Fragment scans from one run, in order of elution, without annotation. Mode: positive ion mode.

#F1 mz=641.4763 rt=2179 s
  91.0539 / 12
  149.0550 / 18
  155.1239 / 15
  158.0975 / 14
  172.1163 / 19
  178.0916 / 13
  204.0849 / 13
  215.0366 / 13
  279.1221 / 21
  287.2295 / 13
  291.2504 / 14
  295.2650 / 16
  304.2155 / 16
  314.0497 / 13
  335.8908 / 15
  338.2638 / 13
  340.1535 / 14
  343.2233 / 100
  344.2204 / 20
  345.2195 / 12
  351.2472 / 13
  361.2348 / 14
  369.2645 / 15
  374.0947 / 16
  385.2179 / 21
  465.3795 / 14
  495.4528 / 13
  496.8479 / 16
  498.7778 / 12
  505.3407 / 16
  560.4603 / 13
  596.4872 / 13
  623.3971 / 14
  627.4898 / 13
  639.4015 / 25
  639.4430 / 20

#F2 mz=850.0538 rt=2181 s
  141.1065 / 30
  177.1562 / 32
  195.0710 / 31
  207.9951 / 30
  224.0598 / 32
  282.2536 / 36
  293.1334 / 30
  312.2552 / 34
  351.2556 / 30
  365.2642 / 30
  375.2455 / 29
  378.8131 / 33
  402.0906 / 30
  422.2371 / 75
  438.2353 / 34
  453.3135 / 100
  468.0429 / 31
  482.2680 / 36
  506.3271 / 34
  509.3717 / 32
  531.3240 / 29
  540.3271 / 30
  548.3622 / 30
  550.3430 / 40
  553.3886 / 30
  554.3639 / 30
  620.9668 / 46
  699.4557 / 29
  736.5526 / 32
  793.4209 / 32
  807.9976 / 89
  810.0129 / 30
  842.4822 / 29
  847.5726 / 36
  848.5336 / 47
  850.0487 / 48

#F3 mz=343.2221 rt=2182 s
  100.8698 / 8
  106.0778 / 9
  109.1031 / 9
  135.1178 / 9
  147.1178 / 12
  157.1138 / 9
  162.0243 / 10
  166.1274 / 10
  175.1108 / 9
  184.0689 / 17
  208.0780 / 11
  217.1234 / 14
  231.0854 / 12
  237.1765 / 8
  243.2042 / 8
  247.1146 / 10
  259.1993 / 9
  261.2151 / 10
  262.2334 / 10
  262.2560 / 20
  264.2769 / 20
  266.2901 / 14
  270.2046 / 9
  275.2617 / 8
  277.2182 / 8
  279.2335 / 24
  310.1852 / 9
  314.1868 / 8
  323.1172 / 11
  325.2725 / 11
  326.1661 / 9
  335.6682 / 9
  341.1941 / 10
  341.2542 / 9
  341.7098 / 9
  343.2185 / 100

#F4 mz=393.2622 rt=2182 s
  79.8723 / 21
  128.0607 / 13
  132.0997 / 13
  139.1034 / 15
  145.0943 / 16
  146.0934 / 19
  149.0267 / 17
  155.0123 / 16
  192.1519 / 20
  193.1178 / 16
  195.1291 / 13
  213.9938 / 13
  217.0882 / 16
  222.1418 / 15
  225.1720 / 14
  230.9917 / 13
  236.0662 / 16
  267.2189 / 16
  284.7039 / 18
  288.0891 / 16
  302.2864 / 15
  320.2178 / 13
  333.2551 / 13
  336.7292 / 16
  348.3247 / 23
  353.1584 / 13
  355.0930 / 14
  357.2883 / 15
  371.2844 / 18
  373.2179 / 15
  373.2871 / 19
  391.1785 / 18
  391.2143 / 29
  391.2623 / 16
  391.3036 / 17
  393.2625 / 100

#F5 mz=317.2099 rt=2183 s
  93.0724 / 7
  105.0706 / 8
  111.1170 / 7
  121.0992 / 6
  128.9602 / 5
  133.0958 / 7
  146.0622 / 7
  176.1571 / 7
  196.0943 / 9
  197.1566 / 7
  203.2136 / 7
  204.1160 / 5
  205.1315 / 5
  217.1909 / 6
  225.0826 / 7
  226.0682 / 8
  242.9997 / 6
  245.2179 / 6
  245.2397 / 8
  248.0596 / 5
  258.7520 / 9
  263.2295 / 5
  279.2305 / 6
  281.2888 / 9
  282.6979 / 9
  283.2565 / 7
  293.6782 / 8
  299.2382 / 7
  301.2228 / 7
  302.1656 / 6
  303.6988 / 5
  305.1699 / 6
  307.1914 / 6
  315.1711 / 5
  315.2065 / 6
  317.2077 / 100

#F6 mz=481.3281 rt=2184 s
  124.9320 / 14
  136.0622 / 18
  149.0962 / 14
  169.0569 / 18
  186.0545 / 14
  191.1747 / 16
  218.9557 / 14
  221.1561 / 18
  267.1053 / 19
  276.1467 / 17
  278.9858 / 16
  282.1833 / 14
  290.7821 / 19
  305.2393 / 14
  308.2273 / 14
  308.2977 / 19
  309.2881 / 14
  327.2769 / 17
  343.2483 / 14
  345.6988 / 15
  351.1847 / 14
  387.1715 / 15
  412.7341 / 15
  427.3147 / 16
  439.2722 / 15
  443.3369 / 14
  444.3545 / 14
  459.7769 / 16
  466.3857 / 15
  474.2881 / 19
  475.5578 / 14
  479.1496 / 14
  479.2044 / 25
  479.3107 / 31
  479.3683 / 17
  481.3279 / 100

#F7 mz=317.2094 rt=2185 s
  106.0820 / 16
  107.0488 / 15
  108.1213 / 15
  128.0631 / 17
  133.1073 / 11
  141.1301 / 16
  143.0857 / 13
  143.1356 / 18
  144.1079 / 13
  147.1167 / 12
  148.0032 / 16
  165.1219 / 7
  191.1720 / 8
  197.1595 / 14
  213.0845 / 12
  220.9049 / 13
  236.1245 / 17
  255.1658 / 21
  258.9724 / 11
  263.1393 / 16
  263.2264 / 14
  264.2824 / 11
  269.2187 / 14
  275.2191 / 16
  282.2502 / 15
  284.6908 / 19
  285.7217 / 15
  293.6783 / 16
  296.2977 / 11
  297.2432 / 10
  297.3049 / 11
  298.1798 / 14
  299.3105 / 15
  300.2263 / 10
  315.2348 / 13
  317.2084 / 100

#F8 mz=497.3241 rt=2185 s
  123.1175 / 23
  124.0314 / 21
  163.0994 / 21
  166.1020 / 24
  177.0318 / 20
  185.1065 / 20
  188.1474 / 25
  214.1656 / 27
  216.1227 / 24
  219.1558 / 27
  231.0917 / 22
  233.0424 / 27
  235.9503 / 21
  329.1719 / 21
  354.3069 / 28
  355.2769 / 23
  396.4446 / 21
  399.2010 / 23
  403.7070 / 23
  419.3248 / 22
  423.2894 / 22
  428.8082 / 21
  432.2946 / 26
  437.3199 / 23
  442.2321 / 21
  457.3287 / 23
  459.3252 / 21
  460.2334 / 23
  469.3084 / 21
  478.2546 / 24
  489.3416 / 21
  492.3329 / 21
  495.2403 / 28
  495.2889 / 48
  495.3821 / 34
  497.3220 / 100

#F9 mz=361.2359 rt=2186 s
  79.0376 / 34
  107.0879 / 48
  121.0971 / 45
  133.0958 / 45
  137.0963 / 39
  146.0214 / 50
  148.9724 / 38
  160.1141 / 34
  163.0714 / 35
  217.0926 / 41
  222.1746 / 33
  228.0818 / 36
  236.1183 / 34
  249.2010 / 40
  261.2364 / 62
  268.2929 / 30
  279.2383 / 33
  289.1342 / 53
  298.1695 / 36
  300.8847 / 46
  307.1554 / 32
  307.1676 / 59
  308.1523 / 40
  309.2581 / 39
  311.2194 / 44
  341.3023 / 39
  343.2484 / 43
  345.2072 / 41
  345.2383 / 48
  358.2854 / 42
  359.0968 / 56
  359.2267 / 43
  359.2363 / 83
  359.2873 / 33
  359.3702 / 39
  361.2317 / 100

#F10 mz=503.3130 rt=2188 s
  142.9359 / 20
  148.1138 / 20
  161.1322 / 16
  163.0714 / 17
  167.0901 / 23
  177.0952 / 17
  177.1614 / 19
  189.1758 / 17
  195.0043 / 22
  201.1384 / 19
  205.0432 / 21
  208.1298 / 17
  213.1553 / 18
  221.1562 / 19
  263.1489 / 20
  271.2092 / 20
  276.1468 / 17
  279.1519 / 17
  281.2255 / 16
  289.1129 / 20
  305.1456 / 20
  360.2792 / 16
  367.2573 / 18
  377.1854 / 16
  386.2332 / 18
  416.1710 / 19
  424.3235 / 17
  427.2654 / 16
  456.3129 / 19
  458.3072 / 18
  476.0437 / 19
  488.3145 / 17
  500.3708 / 22
  501.3601 / 100
  501.4333 / 18
  503.3138 / 37

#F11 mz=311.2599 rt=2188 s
  70.9674 / 59
  89.9925 / 60
  107.0899 / 48
  123.1163 / 59
  135.0390 / 78
  141.0781 / 46
  142.0742 / 48
  157.0965 / 48
  158.1025 / 49
  173.1299 / 47
  177.0926 / 46
  177.1667 / 63
  179.1040 / 51
  191.1115 / 43
  197.0506 / 92
  201.0453 / 64
  231.1460 / 54
  238.0625 / 49
  249.1515 / 96
  251.1351 / 50
  252.1540 / 49
  255.1562 / 62
  258.1442 / 49
  259.2028 / 46
  260.1480 / 54
  261.1635 / 48
  267.1606 / 46
  272.1072 / 54
  279.1884 / 49
  279.2284 / 72
  280.2360 / 43
  281.1221 / 54
  297.1848 / 58
  299.6753 / 51
  309.1337 / 100
  309.1776 / 47

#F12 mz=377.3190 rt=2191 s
  53.9577 / 87
  111.0772 / 66
  112.0959 / 58
  131.0323 / 69
  131.0847 / 58
  147.1143 / 41
  148.1217 / 68
  149.0921 / 75
  149.1132 / 82
  150.0945 / 63
  155.1115 / 72
  165.0912 / 45
  183.1072 / 93
  201.1638 / 45
  203.1768 / 56
  215.1853 / 63
  218.1414 / 54
  231.1098 / 59
  232.1296 / 70
  251.0280 / 61
  261.1882 / 63
  293.1060 / 59
  321.2543 / 76
  345.1666 / 41
  346.1648 / 54
  346.2314 / 77
  347.2385 / 65
  349.2237 / 45
  355.2131 / 41
  357.2698 / 55
  358.2439 / 76
  358.2891 / 44
  359.2910 / 49
  360.2565 / 48
  375.1067 / 45
  375.2328 / 100

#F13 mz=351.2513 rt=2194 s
  113.0770 / 4
  121.0612 / 6
  123.1428 / 5
  153.0949 / 6
  154.9680 / 5
  159.8877 / 5
  161.1474 / 4
  165.1730 / 4
  179.1440 / 5
  184.0687 / 5
  193.0876 / 5
  200.1667 / 4
  203.1400 / 4
  206.2552 / 4
  214.2326 / 5
  216.1373 / 5
  221.1355 / 6
  232.2115 / 4
  235.1173 / 4
  249.1759 / 5
  264.2647 / 7
  265.2718 / 5
  268.3093 / 4
  270.0808 / 6
  287.7454 / 6
  311.2300 / 4
  317.1088 / 5
  321.3115 / 4
  327.2195 / 5
  328.2959 / 4
  331.3243 / 6
  333.2068 / 4
  341.3281 / 4
  342.2802 / 5
  349.2336 / 78
  351.2494 / 100

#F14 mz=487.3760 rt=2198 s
  92.0585 / 11
  93.0743 / 14
  106.0676 / 13
  121.1058 / 13
  139.8550 / 12
  143.0738 / 11
  146.0959 / 12
  153.1416 / 12
  177.1561 / 12
  190.1589 / 11
  192.0997 / 16
  199.1636 / 13
  213.1251 / 11
  219.1764 / 14
  224.7815 / 15
  275.2256 / 13
  280.1595 / 12
  321.1796 / 14
  321.2330 / 11
  322.2459 / 14
  326.9965 / 11
  351.2556 / 12
  366.7545 / 13
  372.1665 / 11
  391.2082 / 11
  418.2343 / 15
  422.2698 / 13
  425.3399 / 11
  427.3024 / 19
  440.2647 / 13
  446.2695 / 12
  473.3923 / 16
  485.2924 / 27
  485.3703 / 40
  485.7830 / 14
  487.3768 / 100

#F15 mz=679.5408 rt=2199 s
  135.1268 / 24
  176.1545 / 22
  184.0691 / 20
  187.1111 / 22
  197.1036 / 27
  216.1519 / 22
  268.1333 / 18
  271.2322 / 19
  280.2294 / 19
  284.2983 / 19
  285.3017 / 18
  294.2988 / 18
  308.2819 / 24
  310.2940 / 18
  326.3040 / 18
  333.9875 / 19
  349.2274 / 27
  349.2720 / 18
  351.2447 / 37
  352.2446 / 87
  362.2596 / 19
  379.1692 / 20
  433.6517 / 23
  436.1729 / 22
  457.7753 / 18
  498.2983 / 18
  536.5140 / 22
  538.5056 / 45
  538.5182 / 100
  539.5129 / 47
  560.4743 / 18
  592.3519 / 19
  660.5087 / 21
  676.4734 / 21
  677.4675 / 26
  677.5206 / 37

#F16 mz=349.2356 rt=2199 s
  101.0598 / 17
  124.9955 / 13
  147.0450 / 11
  155.0844 / 8
  161.9638 / 16
  165.1297 / 11
  184.0712 / 13
  185.0822 / 17
  209.0979 / 11
  215.1301 / 13
  224.1263 / 15
  227.2029 / 11
  249.8356 / 15
  264.2729 / 11
  265.1625 / 10
  277.2186 / 11
  281.2724 / 11
  284.1108 / 15
  287.1218 / 16
  294.2274 / 14
  299.2351 / 10
  304.2607 / 13
  306.2723 / 12
  321.1905 / 9
  327.3780 / 16
  330.2011 / 11
  331.2643 / 9
  333.2171 / 16
  339.8200 / 10
  340.2454 / 14
  343.8825 / 8
  347.2237 / 27
  347.2595 / 29
  349.2324 / 100

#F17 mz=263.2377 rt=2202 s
  93.0647 / 18
  95.0801 / 24
  95.0995 / 22
  99.1360 / 3
  107.0856 / 42
  109.0973 / 13
  123.0788 / 58
  125.1167 / 8
  130.0804 / 23
  133.1004 / 15
  135.1134 / 25
  137.0940 / 24
  137.1313 / 23
  138.1414 / 17
  149.1302 / 18
  161.1270 / 29
  163.1526 / 26
  165.1549 / 27
  175.1452 / 54
  179.1812 / 21
  180.0794 / 12
  201.1328 / 6
  203.1683 / 18
  207.1671 / 9
  217.1382 / 27
  233.1487 / 21
  234.1304 / 11
  241.1466 / 25
  243.2093 / 23
  245.2282 / 42
  246.2256 / 29
  261.1257 / 46
  263.2387 / 100

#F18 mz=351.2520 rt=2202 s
  60.9851 / 15
  100.9418 / 12
  109.1035 / 11
  126.0481 / 13
  136.1481 / 13
  149.0889 / 12
  154.9654 / 13
  159.0365 / 12
  165.0683 / 17
  184.0702 / 36
  187.1546 / 18
  190.1397 / 12
  206.8038 / 10
  207.1986 / 10
  223.1092 / 12
  239.2452 / 15
  241.1868 / 11
  245.0779 / 11
  251.2045 / 12
  260.1962 / 11
  263.1715 / 11
  264.2695 / 16
  265.2822 / 12
  269.7965 / 10
  275.9485 / 12
  281.1355 / 13
  288.2413 / 12
  299.2514 / 14
  300.0162 / 11
  329.1899 / 10
  333.3483 / 11
  337.2149 / 11
  344.0630 / 10
  349.1770 / 20
  349.2328 / 100
  349.2666 / 44

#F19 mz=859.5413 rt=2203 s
  118.0314 / 17
  161.1322 / 15
  182.0620 / 15
  184.0710 / 15
  184.0778 / 20
  194.0420 / 15
  207.9971 / 18
  209.0028 / 15
  223.0854 / 18
  241.1806 / 16
  253.3078 / 15
  279.1984 / 15
  285.2547 / 15
  307.1252 / 15
  336.7404 / 17
  355.1832 / 14
  365.3393 / 14
  376.6643 / 16
  377.2086 / 15
  427.3005 / 23
  442.3408 / 15
  444.3379 / 14
  453.3053 / 19
  472.3243 / 14
  526.2895 / 19
  533.3885 / 20
  533.5079 / 15
  540.5118 / 14
  561.5057 / 19
  566.3079 / 14
  571.3586 / 15
  666.5527 / 15
  701.4975 / 15
  730.9239 / 15
  856.5684 / 23
  859.5322 / 100

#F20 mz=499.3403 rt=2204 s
  95.0898 / 35
  101.0617 / 33
  104.1047 / 38
  105.0706 / 23
  123.0810 / 22
  148.1194 / 28
  167.0772 / 23
  173.0253 / 21
  173.1326 / 21
  184.0772 / 24
  187.1002 / 24
  195.0016 / 26
  216.1548 / 24
  233.1851 / 22
  234.1456 / 26
  269.2155 / 24
  272.2746 / 21
  273.1152 / 25
  310.1084 / 23
  313.1693 / 26
  324.1943 / 24
  361.2801 / 22
  373.7986 / 23
  431.3040 / 35
  443.3492 / 22
  451.3019 / 23
  453.3022 / 45
  477.8112 / 23
  482.3510 / 31
  496.2231 / 29
  496.2758 / 23
  496.3810 / 32
  497.2501 / 27
  497.3189 / 100
  497.4318 / 28
  499.3386 / 58

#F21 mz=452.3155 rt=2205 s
  111.0436 / 10
  155.0063 / 9
  175.1161 / 10
  179.1838 / 9
  189.1291 / 9
  207.1841 / 10
  233.1971 / 10
  244.1602 / 11
  253.1336 / 9
  258.9753 / 13
  263.2407 / 9
  280.2987 / 33
  281.2982 / 23
  281.7157 / 10
  299.3137 / 16
  301.2606 / 10
  311.2928 / 9
  319.2259 / 9
  343.2075 / 9
  360.1619 / 9
  378.2131 / 9
  411.3091 / 15
  419.7603 / 10
  423.7458 / 11
  423.8154 / 13
  430.3203 / 11
  431.3273 / 9
  432.3046 / 9
  435.3077 / 17
  436.2930 / 15
  438.3430 / 9
  449.2836 / 10
  449.3984 / 9
  450.2306 / 10
  450.3473 / 9
  452.3160 / 100

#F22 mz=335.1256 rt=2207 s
  109.9129 / 33
  160.9277 / 11
  187.7725 / 33
  193.8480 / 16
  202.1406 / 24
  219.0585 / 31
  238.1237 / 19
  239.7404 / 17
  241.1897 / 27
  263.9396 / 5
  274.1544 / 37
  277.1983 / 9
  303.2068 / 23
  304.1874 / 52
  305.1732 / 35
  306.2823 / 19
  315.2169 / 29
  332.3307 / 31
  333.1121 / 16
  333.2039 / 52
  333.2473 / 31
  333.3335 / 22
  335.1221 / 100

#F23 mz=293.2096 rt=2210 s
  119.0858 / 31
  130.0487 / 20
  135.1153 / 29
  137.0568 / 20
  151.1109 / 29
  158.9638 / 14
  165.0555 / 26
  175.1505 / 25
  185.9732 / 8
  206.1267 / 29
  222.1361 / 21
  226.1520 / 34
  232.2206 / 21
  241.1961 / 23
  241.2547 / 10
  242.1605 / 24
  255.1023 / 7
  255.1499 / 15
  255.8651 / 10
  257.1070 / 17
  258.2018 / 24
  261.1818 / 24
  268.0487 / 23
  269.9696 / 17
  275.1630 / 25
  276.2393 / 17
  278.2059 / 21
  278.2623 / 15
  289.2043 / 17
  291.1588 / 32
  291.1927 / 26
  291.2164 / 23
  291.2504 / 18
  293.2112 / 100

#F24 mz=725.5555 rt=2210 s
  109.1035 / 28
  138.1320 / 31
  150.0934 / 34
  177.0794 / 31
  184.0784 / 90
  185.0821 / 35
  185.2066 / 30
  265.9141 / 28
  280.1795 / 35
  284.0771 / 33
  305.2568 / 38
  308.2938 / 31
  335.1151 / 32
  340.3075 / 37
  343.2245 / 33
  344.2290 / 29
  351.2538 / 38
  361.2764 / 28
  366.1303 / 32
  390.2727 / 30
  393.2836 / 36
  454.0645 / 30
  458.2222 / 31
  462.2961 / 34
  483.2598 / 30
  494.2717 / 39
  502.3458 / 38
  533.8479 / 31
  586.5347 / 59
  588.8147 / 34
  605.5103 / 37
  723.3780 / 38
  723.5012 / 81
  723.6151 / 37
  724.0002 / 29
  725.5504 / 100

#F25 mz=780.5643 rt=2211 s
  68.0975 / 18
  135.1153 / 18
  145.0883 / 20
  149.1376 / 15
  184.0705 / 100
  186.0818 / 19
  208.0009 / 18
  208.0755 / 17
  214.1366 / 16
  222.8985 / 17
  225.1634 / 15
  251.1731 / 19
  277.2219 / 18
  279.2318 / 18
  295.2310 / 20
  298.2383 / 16
  301.1436 / 16
  320.2621 / 17
  349.9712 / 17
  388.2368 / 21
  389.9077 / 21
  393.2630 / 16
  496.2899 / 20
  513.3062 / 25
  517.2829 / 19
  575.5137 / 21
  596.4972 / 16
  606.8813 / 17
  633.5616 / 16
  641.3381 / 18
  642.5775 / 16
  693.9743 / 19
  695.4597 / 18
  777.5901 / 22
  778.0433 / 18
  778.5692 / 18

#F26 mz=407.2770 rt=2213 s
  106.0779 / 14
  110.0319 / 15
  115.0478 / 17
  123.0436 / 13
  133.0936 / 15
  137.0964 / 15
  151.0206 / 13
  151.0939 / 17
  163.0705 / 14
  164.9534 / 14
  171.0979 / 14
  184.0961 / 15
  188.1571 / 19
  191.1034 / 18
  198.1072 / 16
  201.0032 / 16
  203.1118 / 13
  206.1182 / 13
  236.1827 / 14
  245.0718 / 15
  245.1216 / 17
  295.1319 / 16
  306.1783 / 13
  317.0204 / 14
  331.0833 / 13
  335.2535 / 20
  341.2056 / 13
  345.2962 / 15
  349.2685 / 17
  371.1815 / 15
  390.2061 / 19
  390.2886 / 16
  391.3188 / 49
  398.3514 / 19
  405.1468 / 13
  407.2772 / 100

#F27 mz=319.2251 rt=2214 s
  91.0577 / 17
  119.0837 / 14
  119.1011 / 10
  121.1009 / 10
  135.0460 / 14
  139.0732 / 14
  141.0712 / 8
  144.9542 / 14
  149.1351 / 12
  167.0362 / 10
  174.0418 / 12
  175.1479 / 8
  177.1589 / 8
  179.0483 / 10
  180.1302 / 12
  227.1819 / 11
  235.1296 / 9
  245.1465 / 13
  255.0484 / 14
  258.1924 / 8
  261.1306 / 10
  275.1632 / 10
  276.0710 / 14
  276.9671 / 12
  278.0237 / 12
  285.1474 / 12
  285.8295 / 11
  292.2185 / 11
  299.1904 / 11
  304.0700 / 12
  310.2627 / 13
  316.1395 / 10
  317.1727 / 9
  317.2094 / 27
  317.3108 / 9
  319.2246 / 100

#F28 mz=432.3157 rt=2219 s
  109.1014 / 40
  120.9636 / 44
  123.0435 / 38
  134.0280 / 100
  136.9380 / 42
  146.0574 / 40
  147.1167 / 50
  149.0920 / 62
  149.1326 / 37
  150.0957 / 81
  161.1382 / 47
  171.1264 / 47
  173.1355 / 42
  177.0926 / 44
  192.1492 / 39
  197.1315 / 54
  202.1181 / 38
  223.1566 / 42
  260.2346 / 36
  263.2392 / 36
  271.2120 / 53
  271.2616 / 37
  304.2951 / 42
  318.1398 / 43
  337.2787 / 43
  337.8030 / 56
  354.2132 / 37
  361.2346 / 42
  365.7878 / 38
  369.2834 / 36
  398.3183 / 58
  411.2045 / 43
  413.3015 / 81
  415.3294 / 69
  429.3677 / 48
  430.3755 / 49

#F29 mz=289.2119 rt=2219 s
  46.0153 / 8
  123.1119 / 22
  134.9465 / 16
  147.1143 / 17
  148.9821 / 14
  156.0391 / 16
  157.0965 / 17
  157.1663 / 17
  159.9706 / 11
  186.0897 / 14
  198.1294 / 13
  203.0209 / 7
  220.9226 / 12
  220.9521 / 5
  225.1393 / 12
  236.2191 / 12
  242.0243 / 10
  250.1561 / 17
  256.1704 / 10
  257.0878 / 4
  257.1675 / 14
  267.0923 / 14
  275.1431 / 9
  287.1923 / 12
  289.2132 / 100

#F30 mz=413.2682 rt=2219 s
  66.9000 / 41
  109.1006 / 50
  121.0642 / 46
  123.0501 / 49
  132.0815 / 45
  133.0981 / 46
  148.0744 / 42
  149.1020 / 60
  159.1167 / 48
  161.1271 / 51
  172.9468 / 46
  173.0802 / 41
  174.1124 / 41
  179.1067 / 50
  188.1068 / 65
  189.1128 / 80
  190.1223 / 68
  206.0723 / 41
  212.1074 / 67
  214.1190 / 48
  223.1745 / 49
  226.1608 / 41
  249.1821 / 47
  263.2037 / 47
  291.1654 / 52
  343.2040 / 41
  356.0643 / 45
  357.2842 / 65
  371.2501 / 43
  393.3544 / 51
  410.2937 / 45
  411.0949 / 88
  411.1766 / 46
  411.3512 / 45
  411.3812 / 41
  413.2669 / 100

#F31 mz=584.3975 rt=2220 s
  109.0662 / 25
  121.1037 / 25
  137.0652 / 25
  142.0462 / 36
  144.0578 / 27
  151.1183 / 29
  165.0887 / 28
  165.1322 / 28
  177.0927 / 28
  177.1641 / 32
  191.1776 / 28
  226.8762 / 26
  254.1472 / 25
  318.2039 / 25
  393.3271 / 29
  423.8282 / 26
  433.3620 / 31
  441.3813 / 38
  445.2270 / 26
  445.3697 / 28
  446.4051 / 23
  449.1881 / 30
  461.3527 / 27
  467.3635 / 33
  514.3698 / 25
  516.2838 / 31
  531.4158 / 27
  536.4791 / 25
  566.3809 / 100
  567.3260 / 25
  567.4033 / 30
  574.4301 / 27
  581.3582 / 40
  581.3754 / 27
  582.2902 / 47
  582.3685 / 25

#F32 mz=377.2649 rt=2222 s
  97.0113 / 20
  115.0734 / 18
  123.0472 / 42
  124.0470 / 24
  125.1324 / 20
  145.1051 / 19
  151.0758 / 16
  152.0793 / 18
  163.0462 / 18
  164.1423 / 18
  177.0901 / 15
  191.1007 / 18
  205.1573 / 18
  207.1129 / 15
  221.1563 / 15
  238.1487 / 16
  251.0786 / 18
  265.1205 / 15
  281.2157 / 19
  288.9543 / 19
  298.1045 / 15
  303.1380 / 19
  307.7495 / 21
  310.9671 / 15
  313.2047 / 17
  318.1508 / 21
  325.2623 / 18
  338.2420 / 18
  340.2307 / 24
  341.2538 / 31
  359.2404 / 16
  360.2455 / 17
  361.2705 / 100
  375.1764 / 16
  375.2476 / 20
  377.2614 / 71

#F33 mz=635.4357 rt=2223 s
  111.0752 / 22
  118.0704 / 21
  172.0851 / 19
  187.0949 / 19
  207.0013 / 20
  229.1312 / 23
  256.2056 / 19
  265.1107 / 24
  303.2280 / 23
  315.1644 / 20
  333.2105 / 20
  337.2845 / 19
  343.2375 / 19
  343.3038 / 21
  355.2385 / 41
  374.2372 / 25
  422.1107 / 23
  439.3517 / 24
  455.3580 / 21
  495.4638 / 20
  501.2102 / 19
  501.3660 / 21
  520.3083 / 20
  595.2983 / 19
  600.4180 / 21
  600.8809 / 22
  620.4617 / 20
  624.3416 / 21
  626.4163 / 23
  632.4243 / 25
  632.4810 / 21
  632.5960 / 26
  633.3383 / 47
  633.3816 / 31
  633.4328 / 39
  635.4365 / 100

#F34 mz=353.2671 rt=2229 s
  105.0666 / 9
  112.9566 / 9
  113.0919 / 10
  117.0700 / 11
  123.0458 / 9
  136.0693 / 12
  139.1201 / 10
  145.1051 / 12
  184.0740 / 32
  185.0768 / 10
  188.2253 / 9
  209.1065 / 12
  209.1870 / 12
  264.2659 / 9
  265.2738 / 11
  266.2159 / 10
  295.2549 / 10
  296.2808 / 9
  312.1393 / 13
  313.2858 / 15
  317.2116 / 10
  317.2930 / 9
  318.2714 / 11
  319.2384 / 15
  320.2361 / 12
  323.2714 / 10
  331.3061 / 17
  333.2432 / 11
  334.2240 / 9
  335.3009 / 9
  350.2466 / 12
  351.0397 / 9
  351.2495 / 36
  351.2946 / 11
  351.7591 / 15
  353.2660 / 100

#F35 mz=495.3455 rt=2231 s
  95.0802 / 18
  135.1160 / 20
  137.0615 / 18
  161.1371 / 18
  165.1017 / 20
  185.1067 / 20
  188.1355 / 24
  195.1629 / 21
  200.1220 / 18
  202.1694 / 19
  205.1631 / 19
  211.1561 / 18
  216.1581 / 20
  219.1149 / 20
  222.1304 / 19
  239.1779 / 19
  240.8722 / 20
  242.1516 / 19
  243.1024 / 22
  255.1852 / 19
  257.2126 / 21
  261.1854 / 27
  271.1867 / 19
  291.1897 / 20
  347.1724 / 18
  393.2408 / 18
  402.2067 / 20
  406.1323 / 21
  420.3848 / 21
  454.2177 / 18
  455.3582 / 72
  456.3606 / 28
  477.3264 / 18
  480.3623 / 18
  493.3339 / 37
  495.3459 / 100

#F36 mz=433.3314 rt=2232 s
  92.9153 / 34
  94.0014 / 32
  95.0899 / 29
  109.1037 / 28
  136.0369 / 28
  145.9976 / 32
  149.0527 / 34
  149.1328 / 30
  160.1168 / 39
  161.1358 / 45
  162.1411 / 32
  173.1276 / 52
  175.1466 / 34
  180.1276 / 36
  184.1314 / 32
  202.1269 / 39
  225.1725 / 29
  226.9519 / 36
  229.0892 / 35
  229.1976 / 30
  231.1766 / 30
  254.0746 / 30
  255.2101 / 68
  271.2031 / 30
  273.2253 / 39
  274.2175 / 75
  319.2585 / 30
  337.2744 / 60
  349.1871 / 35
  359.3028 / 34
  413.3248 / 30
  414.3482 / 33
  415.3239 / 100
  417.2576 / 45
  431.1560 / 29
  431.2858 / 54

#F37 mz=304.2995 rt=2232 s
  49.9778 / 16
  91.0557 / 20
  109.1016 / 23
  122.0795 / 13
  124.0515 / 12
  143.1025 / 13
  157.9803 / 11
  175.1217 / 18
  203.1119 / 11
  205.1945 / 15
  207.1674 / 21
  212.2375 / 17
  213.2415 / 16
  221.0737 / 12
  221.1180 / 20
  233.1642 / 22
  239.1471 / 26
  258.9727 / 15
  259.1391 / 15
  261.1789 / 14
  266.7062 / 14
  272.1896 / 19
  275.2425 / 13
  277.7289 / 13
  280.8426 / 13
  282.7519 / 16
  282.8555 / 13
  283.8262 / 11
  284.1579 / 20
  285.2349 / 18
  286.2164 / 16
  289.2080 / 16
  298.6817 / 15
  302.1454 / 51
  304.3011 / 100

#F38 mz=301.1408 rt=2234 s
  109.1016 / 16
  113.1321 / 15
  118.1223 / 15
  119.1272 / 20
  121.0994 / 12
  134.0151 / 12
  137.1034 / 18
  145.1027 / 24
  147.1241 / 21
  164.9816 / 23
  190.0439 / 15
  205.1915 / 13
  209.1842 / 13
  227.0921 / 17
  231.1947 / 20
  238.8919 / 14
  242.1576 / 19
  243.1612 / 12
  245.0730 / 15
  245.2276 / 13
  253.2226 / 21
  254.1062 / 14
  261.0856 / 16
  263.2395 / 17
  271.1342 / 15
  280.0399 / 18
  283.1230 / 19
  283.1732 / 15
  292.2015 / 18
  299.1595 / 20
  301.1414 / 100

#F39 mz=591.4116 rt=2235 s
  127.0369 / 16
  133.1097 / 17
  137.1127 / 16
  146.1177 / 18
  195.1378 / 16
  233.0730 / 16
  249.0882 / 16
  264.2673 / 38
  266.1705 / 19
  275.1038 / 16
  282.2814 / 19
  291.2268 / 16
  311.1004 / 20
  311.1600 / 17
  313.2716 / 17
  319.2193 / 17
  319.2477 / 18
  381.2593 / 17
  405.2389 / 16
  423.1982 / 16
  432.9691 / 16
  453.3321 / 19
  501.3894 / 17
  507.3634 / 17
  508.3851 / 25
  536.4656 / 20
  541.5344 / 22
  547.8086 / 19
  573.3917 / 16
  574.4162 / 34
  575.4471 / 18
  576.5633 / 23
  588.3840 / 22
  589.3913 / 20
  589.5004 / 17
  591.4056 / 100

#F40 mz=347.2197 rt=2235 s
  109.0953 / 26
  124.9389 / 40
  139.1131 / 28
  142.9455 / 25
  171.1214 / 32
  176.0517 / 28
  183.1208 / 30
  191.1639 / 36
  212.1395 / 22
  213.1833 / 26
  215.1476 / 32
  241.2055 / 26
  243.2015 / 21
  245.2182 / 36
  250.8235 / 17
  262.7300 / 15
  263.2266 / 19
  267.2161 / 35
  267.2844 / 50
  279.0890 / 27
  281.2458 / 33
  291.2200 / 31
  304.0353 / 26
  304.0770 / 12
  315.1962 / 22
  328.2528 / 30
  329.2592 / 28
  331.1810 / 24
  332.2980 / 26
  338.9153 / 26
  345.0931 / 19
  345.1633 / 27
  345.1999 / 24
  345.2408 / 32
  345.3147 / 16
  347.2154 / 100

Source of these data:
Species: Mus musculus
Mass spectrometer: maXis
Material: feces
Title: Autism MIA mouse model 20140808
Tags: proteomics
